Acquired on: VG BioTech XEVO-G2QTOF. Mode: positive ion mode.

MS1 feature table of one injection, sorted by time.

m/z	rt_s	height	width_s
112.019	278	5.2e2	1
159.962	278	2.7e2	2
158.003	279	4.8e2	2
502.170	279	4.5e2	2
189.091	279	3.3e2	1
236.169	279	2.8e2	5
647.128	280	5.5e2	1
161.097	280	3.7e2	1
110.523	280	2.9e2	1
128.951	280	3.5e2	1
112.017	280	4.5e2	2
207.141	280	4.4e2	1
191.145	280	3.9e2	1
182.987	280	3.8e2	5
169.978	281	2.7e2	4
384.152	281	3.9e2	1
130.970	281	2.9e2	1
207.066	281	6.3e2	3
171.993	281	3.3e2	1
647.124	282	3.7e2	3
541.189	282	2.7e2	2
188.111	282	2.8e2	1
192.067	282	6.1e2	3
156.967	282	2.7e2	3
189.130	283	3.2e2	0
159.964	283	2.7e2	1
207.140	283	3.1e2	1
112.021	283	2.8e2	1
141.959	284	4.7e2	2
199.991	284	2.9e2	1
576.178	285	2.9e2	1
130.967	285	5.6e2	6
575.175	285	4.4e2	1
279.090	285	3.4e2	1
205.122	285	5.7e2	2
141.962	285	3.7e2	1
647.138	286	3.2e2	3
128.950	286	3.2e2	1
169.978	286	3.0e2	1
207.066	286	4.6e2	2
